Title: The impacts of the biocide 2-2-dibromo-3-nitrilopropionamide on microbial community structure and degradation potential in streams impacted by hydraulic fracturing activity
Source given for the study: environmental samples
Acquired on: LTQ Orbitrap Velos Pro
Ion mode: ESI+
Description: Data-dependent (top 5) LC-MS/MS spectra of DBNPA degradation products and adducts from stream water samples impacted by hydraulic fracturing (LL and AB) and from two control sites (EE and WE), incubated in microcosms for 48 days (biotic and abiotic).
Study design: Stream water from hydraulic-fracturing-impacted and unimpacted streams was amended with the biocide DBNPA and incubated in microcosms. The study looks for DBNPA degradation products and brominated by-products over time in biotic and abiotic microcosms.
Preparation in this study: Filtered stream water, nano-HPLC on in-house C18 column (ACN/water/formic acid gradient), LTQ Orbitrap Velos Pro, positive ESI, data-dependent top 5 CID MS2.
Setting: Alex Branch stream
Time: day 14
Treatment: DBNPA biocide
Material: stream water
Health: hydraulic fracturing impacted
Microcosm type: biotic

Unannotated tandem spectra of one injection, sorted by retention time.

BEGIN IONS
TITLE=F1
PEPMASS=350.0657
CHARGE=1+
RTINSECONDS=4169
303.0401 9
304.0240 10
321.0507 31
322.0345 100
331.0712 7
340.0452 2
350.0661 50
END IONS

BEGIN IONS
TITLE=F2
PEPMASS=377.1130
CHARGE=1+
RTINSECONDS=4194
303.0394 2
321.0505 12
331.0712 17
349.0817 100
377.1131 60
END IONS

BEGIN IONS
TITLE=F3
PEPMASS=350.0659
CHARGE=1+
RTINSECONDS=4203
303.0401 8
304.0240 10
321.0507 27
322.0345 100
331.0711 7
340.0451 2
350.0661 54
END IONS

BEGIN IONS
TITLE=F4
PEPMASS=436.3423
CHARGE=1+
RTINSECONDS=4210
209.1649 24
210.1489 20
210.1681 8
211.1522 5
226.1914 51
227.1949 18
228.1594 5
309.2536 3
326.2800 4
335.2443 4
336.2281 100
337.2315 68
417.3224 30
418.3254 28
436.3363 18
END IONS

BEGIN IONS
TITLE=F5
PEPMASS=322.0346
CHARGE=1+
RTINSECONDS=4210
303.0400 15
304.0240 100
322.0346 17
END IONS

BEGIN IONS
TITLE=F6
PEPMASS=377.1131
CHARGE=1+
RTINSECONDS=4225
303.0396 2
321.0505 11
331.0712 17
349.0818 100
377.1132 57
END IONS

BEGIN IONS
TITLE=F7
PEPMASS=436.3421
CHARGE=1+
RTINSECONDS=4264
209.1649 22
210.1489 16
210.1682 5
211.1522 4
226.1914 51
227.1948 14
228.1593 4
309.2534 3
326.2801 2
335.2443 5
336.2281 100
337.2315 48
417.3224 31
418.3254 22
436.3364 17
END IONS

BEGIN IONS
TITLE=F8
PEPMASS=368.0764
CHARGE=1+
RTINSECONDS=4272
210.1489 4
228.1593 2
242.1753 3
337.2121 48
350.0660 77
351.0692 100
END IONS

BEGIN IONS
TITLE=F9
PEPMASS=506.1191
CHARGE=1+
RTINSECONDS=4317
228.7722 11
313.1647 25
321.8645 11
360.1486 12
384.0541 15
386.3044 12
403.1725 11
412.0446 100
413.0483 61
423.6853 12
461.1124 26
487.0920 34
488.0971 37
488.2851 37
END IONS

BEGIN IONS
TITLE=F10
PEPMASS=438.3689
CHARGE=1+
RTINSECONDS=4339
376.0826 2
377.1123 6
393.3108 11
394.0779 2
394.1398 55
394.3145 100
395.0654 3
411.0623 2
411.0976 4
411.8654 3
412.0755 10
412.0963 13
413.0858 5
421.0854 3
421.2693 3
422.1131 15
422.1713 25
END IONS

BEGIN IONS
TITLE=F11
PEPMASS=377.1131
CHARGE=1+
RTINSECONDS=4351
303.0395 2
321.0506 11
331.0713 17
349.0818 100
377.1132 50
END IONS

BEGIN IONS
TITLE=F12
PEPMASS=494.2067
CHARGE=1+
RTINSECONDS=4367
148.1307 3
230.2036 3
259.1182 5
271.9355 3
277.1299 5
284.7238 3
345.1559 10
352.7950 3
357.2006 3
363.1669 25
381.8032 3
393.0873 8
404.4146 3
407.9569 3
413.2923 3
431.1906 8
449.0999 57
449.1510 100
449.2046 14
456.4328 3
466.1034 6
476.0957 5
END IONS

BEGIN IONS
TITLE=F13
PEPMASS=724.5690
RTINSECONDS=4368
191.8780 5
210.0857 5
245.9704 5
270.1192 5
286.7129 5
286.9357 6
409.4857 6
413.4646 5
483.7861 5
505.1040 8
506.1089 27
516.0541 5
523.1165 46
524.1196 100
624.4924 6
648.8760 5
663.6084 6
679.4138 13
706.2006 13
707.0900 6
END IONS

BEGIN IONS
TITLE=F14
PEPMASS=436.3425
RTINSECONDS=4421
182.1540 2
209.1649 27
210.1489 20
210.1681 10
211.1521 8
226.1913 61
227.1948 25
228.1593 5
309.2535 3
325.2964 2
326.2799 4
335.2445 5
336.2280 99
337.2314 100
417.3225 30
418.3256 40
436.3364 13
END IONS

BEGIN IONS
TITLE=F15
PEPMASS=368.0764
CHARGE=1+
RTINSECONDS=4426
210.1489 4
227.1754 2
228.1591 2
242.1749 3
337.2121 57
350.0660 81
351.0692 100
END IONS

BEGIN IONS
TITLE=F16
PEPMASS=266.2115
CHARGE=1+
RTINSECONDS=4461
71.0714 18
90.1025 18
123.9656 17
137.9203 19
155.0666 33
159.8228 16
167.9023 16
170.8533 18
187.9581 33
226.1076 19
244.0602 24
253.0644 100
END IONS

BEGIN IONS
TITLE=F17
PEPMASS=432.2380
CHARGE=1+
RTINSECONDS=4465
268.1260 3
282.1054 3
370.1736 3
387.1803 12
388.1836 100
419.0902 3
END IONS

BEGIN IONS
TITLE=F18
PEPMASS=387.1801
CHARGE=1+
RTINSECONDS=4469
119.0491 3
127.0390 2
227.1755 3
233.0809 4
245.0809 3
263.0914 7
265.1071 5
281.1021 17
331.1304 7
337.2122 23
355.2229 27
369.0798 4
369.2383 100
END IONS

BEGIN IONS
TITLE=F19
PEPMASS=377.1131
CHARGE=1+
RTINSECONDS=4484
303.0400 2
321.0508 11
331.0714 17
349.0819 100
377.1133 54
END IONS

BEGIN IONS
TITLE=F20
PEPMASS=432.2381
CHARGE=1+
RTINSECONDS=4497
268.1259 2
385.0918 8
387.1800 7
388.1833 35
400.1153 5
403.1024 56
417.1180 8
418.0869 13
418.1258 100
419.0906 2
END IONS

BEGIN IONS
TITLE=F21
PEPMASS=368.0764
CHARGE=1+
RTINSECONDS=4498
210.1490 3
337.2121 34
350.0660 75
351.0692 100
END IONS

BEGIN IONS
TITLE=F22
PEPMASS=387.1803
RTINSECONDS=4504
227.1756 2
331.1305 8
337.2121 24
355.2229 28
369.0799 4
369.2383 100
END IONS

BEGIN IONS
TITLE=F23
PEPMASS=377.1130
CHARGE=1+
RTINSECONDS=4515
303.0395 2
321.0505 12
331.0712 17
349.0817 100
377.1130 61
END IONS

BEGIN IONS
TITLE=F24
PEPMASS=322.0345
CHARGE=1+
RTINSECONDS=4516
303.0401 15
304.0240 100
322.0347 18
END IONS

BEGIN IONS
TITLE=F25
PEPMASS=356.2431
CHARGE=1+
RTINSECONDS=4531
137.9533 3
153.0287 2
168.8914 2
192.8139 2
244.2884 2
274.1188 2
293.2116 6
311.0268 2
311.1852 100
311.2207 6
311.8365 2
322.0346 12
338.2157 33
338.2708 3
339.0609 3
347.2854 7
END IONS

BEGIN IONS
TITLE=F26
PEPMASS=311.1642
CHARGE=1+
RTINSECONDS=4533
119.0493 6
131.0859 4
157.1013 27
175.1117 10
237.1122 29
255.1227 47
282.1350 20
293.1525 4
293.1748 100
END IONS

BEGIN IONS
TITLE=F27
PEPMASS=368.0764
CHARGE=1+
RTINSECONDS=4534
210.1490 3
337.2121 35
350.0660 60
351.0692 100
END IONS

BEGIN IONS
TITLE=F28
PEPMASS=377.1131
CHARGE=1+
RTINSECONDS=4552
303.0395 2
321.0507 11
331.0713 19
349.0818 100
377.1132 60
END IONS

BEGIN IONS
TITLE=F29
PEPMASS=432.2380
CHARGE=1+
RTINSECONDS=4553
208.9534 3
210.9501 5
268.1263 3
281.1027 2
282.1061 3
318.9219 3
320.9192 23
322.9161 20
370.1727 4
387.1799 10
388.1835 100
403.1022 4
418.1259 7
END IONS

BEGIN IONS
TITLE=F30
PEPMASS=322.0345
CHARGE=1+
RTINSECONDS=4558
303.0401 13
304.0240 100
322.0347 22
END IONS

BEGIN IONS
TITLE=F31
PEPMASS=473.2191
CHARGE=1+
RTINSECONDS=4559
355.2747 2
373.2851 73
375.2919 2
391.2958 52
393.3019 2
455.2094 100
END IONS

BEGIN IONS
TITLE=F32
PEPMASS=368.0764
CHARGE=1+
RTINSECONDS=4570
323.0378 2
337.2121 11
350.0660 73
351.0692 100
368.0767 3
END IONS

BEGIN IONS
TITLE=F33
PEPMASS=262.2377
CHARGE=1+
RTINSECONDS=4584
76.9988 32
84.1151 20
95.0666 22
99.9904 26
146.8816 27
167.1252 23
167.9106 23
174.8313 24
177.1029 21
191.0127 65
216.0800 46
219.0919 100
243.8624 27
END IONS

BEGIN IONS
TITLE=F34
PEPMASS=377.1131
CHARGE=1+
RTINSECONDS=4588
303.0397 3
321.0506 11
331.0712 18
349.0817 100
377.1130 63
END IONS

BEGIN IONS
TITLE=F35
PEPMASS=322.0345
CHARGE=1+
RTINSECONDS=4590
303.0401 13
304.0240 100
322.0346 21
END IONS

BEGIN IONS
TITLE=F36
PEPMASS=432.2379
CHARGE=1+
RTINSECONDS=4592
249.1122 9
251.1279 2
267.1226 100
369.1696 6
387.1769 35
387.1967 29
END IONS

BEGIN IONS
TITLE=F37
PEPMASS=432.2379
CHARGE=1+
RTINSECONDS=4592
208.9531 3
210.9498 4
249.0795 4
250.1143 3
252.1309 3
267.1227 29
268.1260 44
282.1062 4
318.9231 4
319.8127 3
320.9192 35
322.9160 25
370.1737 7
387.1762 9
387.1957 12
388.1803 97
388.1997 100
403.1020 12
415.0823 10
418.0877 10
418.1258 23
419.0905 8
END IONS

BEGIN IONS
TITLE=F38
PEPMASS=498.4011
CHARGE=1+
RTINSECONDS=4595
211.9510 2
352.4050 2
391.7449 3
392.7483 7
398.9395 2
406.7642 100
407.2645 4
418.0796 3
436.3150 3
442.8949 3
454.3426 3
455.0297 3
480.9829 4
481.1101 8
481.1210 8
481.3351 3
END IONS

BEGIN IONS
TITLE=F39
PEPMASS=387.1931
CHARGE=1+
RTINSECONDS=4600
202.0498 6
231.0788 2
331.1304 100
332.1338 98
337.2122 5
355.2227 10
356.2257 3
359.8868 3
369.2383 32
370.2417 12
END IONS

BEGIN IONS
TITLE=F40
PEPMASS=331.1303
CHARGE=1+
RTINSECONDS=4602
175.0156 100
176.0189 21
181.0261 5
227.0469 10
228.0502 4
231.0781 27
232.0814 11
275.0680 58
276.0713 32
303.0764 3
END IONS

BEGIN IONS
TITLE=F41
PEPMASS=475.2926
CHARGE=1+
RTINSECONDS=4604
331.1263 2
332.1332 2
387.1933 28
388.1969 100
409.2461 3
447.0986 2
457.1042 4
457.3336 3
466.2641 2
END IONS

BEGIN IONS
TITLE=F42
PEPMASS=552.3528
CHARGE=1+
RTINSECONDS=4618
284.7406 3
326.2805 5
343.3065 6
351.0687 5
355.2230 4
365.2113 4
383.2215 5
410.2691 4
435.3312 7
443.2791 100
453.3454 5
461.2896 22
470.9607 5
471.2738 49
489.2849 48
507.1087 10
507.2972 4
523.9805 4
534.0932 9
534.1628 6
534.4357 10
541.6042 3
END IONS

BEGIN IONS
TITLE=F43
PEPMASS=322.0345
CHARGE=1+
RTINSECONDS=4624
303.0402 12
304.0240 100
322.0347 19
END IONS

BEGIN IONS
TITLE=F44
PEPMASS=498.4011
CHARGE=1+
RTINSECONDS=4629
138.9547 3
160.1302 3
211.1520 3
218.8182 3
271.7555 3
283.1769 3
310.0515 3
336.2042 3
386.2531 4
392.7469 6
406.7641 100
407.2670 5
413.0812 3
419.2790 4
436.3150 8
455.0293 7
457.0661 3
480.9827 5
481.1083 8
481.3403 4
482.0741 3
482.3399 13
END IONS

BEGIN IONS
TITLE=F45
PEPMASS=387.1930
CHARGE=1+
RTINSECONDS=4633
331.1303 100
337.2120 15
355.2228 19
369.0799 3
369.2382 67
END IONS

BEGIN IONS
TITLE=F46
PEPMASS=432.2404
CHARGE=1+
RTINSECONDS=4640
249.1123 5
267.1227 26
281.1019 2
331.1303 4
369.1697 3
387.1732 24
387.1949 100
END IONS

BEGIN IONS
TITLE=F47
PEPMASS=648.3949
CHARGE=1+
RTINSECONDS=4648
227.1282 11
397.2227 41
398.2263 4
415.2333 62
416.2369 8
549.3070 11
567.3171 100
568.3208 16
585.3280 49
586.3313 10
603.3384 3
END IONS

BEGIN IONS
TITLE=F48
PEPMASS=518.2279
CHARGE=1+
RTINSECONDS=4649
177.0677 6
185.0131 3
233.0936 17
311.0817 6
343.1059 4
387.1797 6
425.1110 5
437.0983 4
439.1162 100
455.2994 10
458.0927 3
460.0818 4
473.0976 22
473.2189 8
473.2976 3
488.0763 35
489.0841 4
490.0038 4
499.1267 10
500.1333 6
500.3622 3
500.4124 5
END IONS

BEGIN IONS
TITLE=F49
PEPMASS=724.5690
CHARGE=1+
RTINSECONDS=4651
319.1342 4
338.8850 5
339.7271 5
350.0669 8
425.8382 5
463.5206 5
478.7980 5
505.1028 16
506.1070 27
523.1133 45
524.1172 100
598.6873 5
609.9232 5
614.1359 5
622.7519 5
632.1091 7
642.4910 8
655.1623 4
664.5192 5
679.4102 14
706.2007 10
706.2784 5
END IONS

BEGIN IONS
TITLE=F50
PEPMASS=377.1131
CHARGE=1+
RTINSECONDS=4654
303.0396 3
321.0508 12
331.0715 19
349.0820 100
377.1133 77
END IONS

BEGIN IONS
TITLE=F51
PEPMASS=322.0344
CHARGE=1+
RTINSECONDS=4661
303.0401 16
304.0240 100
322.0346 24
END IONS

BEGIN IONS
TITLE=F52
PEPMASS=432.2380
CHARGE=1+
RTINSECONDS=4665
119.0479 3
124.8919 3
150.9718 3
210.9507 4
249.0796 3
263.0948 3
267.1227 60
268.1261 100
281.1038 3
308.2495 3
320.9191 23
322.9155 15
370.1729 15
387.1768 10
387.1978 7
388.1812 89
388.2009 43
403.1010 4
415.0808 5
418.0860 7
418.1256 12
419.0902 12
END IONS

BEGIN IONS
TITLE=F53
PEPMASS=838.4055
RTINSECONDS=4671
241.1073 24
259.1180 22
277.1285 9
327.1443 20
345.1549 92
346.1581 8
363.1653 32
413.1812 9
431.1918 100
432.1953 13
449.2024 33
517.2287 68
518.2319 15
535.2390 26
603.2655 40
604.2690 12
621.2761 27
622.2800 7
689.3022 18
707.3126 18
708.3162 8
793.3501 7
END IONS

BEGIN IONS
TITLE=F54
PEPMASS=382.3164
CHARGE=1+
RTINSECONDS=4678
103.0753 100
116.9712 2
119.0706 4
167.8346 2
175.1329 35
215.0692 2
297.9425 2
308.1973 3
337.2245 4
337.2580 10
350.0659 61
357.4303 2
364.0811 40
END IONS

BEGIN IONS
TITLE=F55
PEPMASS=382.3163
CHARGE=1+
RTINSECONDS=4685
103.0755 50
155.1089 19
156.9423 19
171.8810 20
181.8178 17
213.0555 34
217.1929 23
238.0659 20
275.0052 36
314.7863 18
322.2976 18
338.3044 23
340.0020 24
343.0973 21
351.0685 100
356.0544 27
365.0849 84
365.2734 23
365.3212 99
END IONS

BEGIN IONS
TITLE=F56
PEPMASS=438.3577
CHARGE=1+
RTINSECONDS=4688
210.1678 8
211.1516 8
211.1708 9
226.1912 18
227.1947 43
228.1989 8
336.2286 11
337.2314 56
338.2343 95
339.2373 13
357.2780 18
357.8783 17
367.0725 15
393.2849 88
393.3266 19
410.0771 96
411.0621 23
411.0997 12
412.0815 100
419.2206 12
419.3288 61
420.0972 42
END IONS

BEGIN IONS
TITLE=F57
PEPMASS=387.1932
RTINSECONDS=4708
227.1756 2
331.1305 46
337.2122 25
355.2229 29
369.0801 3
369.2383 100
END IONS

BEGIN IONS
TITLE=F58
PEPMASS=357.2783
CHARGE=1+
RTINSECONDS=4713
85.0706 5
120.8785 5
127.0962 6
229.0844 12
236.1667 6
247.1695 12
261.1830 7
268.9953 11
275.2000 12
277.2350 10
301.1193 26
322.0345 100
323.0366 14
336.2321 6
339.0613 35
339.2137 9
339.2680 12
340.0458 28
347.7874 13
351.6815 5
END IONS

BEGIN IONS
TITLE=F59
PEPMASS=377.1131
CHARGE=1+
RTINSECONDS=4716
303.0396 2
321.0505 12
331.0711 18
349.0817 100
377.1131 59
END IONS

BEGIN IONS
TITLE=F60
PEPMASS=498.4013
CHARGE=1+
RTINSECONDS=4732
137.9162 4
173.1211 4
190.8734 4
202.7635 4
204.0190 5
327.2010 11
342.8003 5
390.1641 5
399.1190 5
407.2961 4
409.0278 8
417.3005 16
420.6826 5
435.2721 8
435.3106 16
435.3484 12
435.8570 5
438.4315 14
453.3426 100
480.1286 34
480.9862 12
481.1003 10
END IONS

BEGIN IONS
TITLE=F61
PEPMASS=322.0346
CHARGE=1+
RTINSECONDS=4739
303.0401 17
304.0241 100
322.0347 17
END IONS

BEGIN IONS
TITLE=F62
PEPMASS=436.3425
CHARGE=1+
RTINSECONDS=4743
182.1540 2
209.1649 25
210.1489 20
210.1682 8
211.1522 6
226.1914 55
227.1949 22
228.1594 5
309.2534 2
325.2963 2
326.2801 3
335.2444 5
336.2281 100
337.2315 77
417.3225 29
418.3257 36
436.3364 14
END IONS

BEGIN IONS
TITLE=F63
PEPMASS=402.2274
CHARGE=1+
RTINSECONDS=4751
223.1914 2
237.1122 58
238.1155 75
283.2636 3
284.2685 3
293.9584 6
294.9656 4
323.9281 5
339.2181 12
340.1637 4
358.0551 11
358.1731 18
358.2263 5
369.2383 7
370.2417 9
371.2444 100
373.0922 7
385.0826 5
385.2594 4
388.1155 14
END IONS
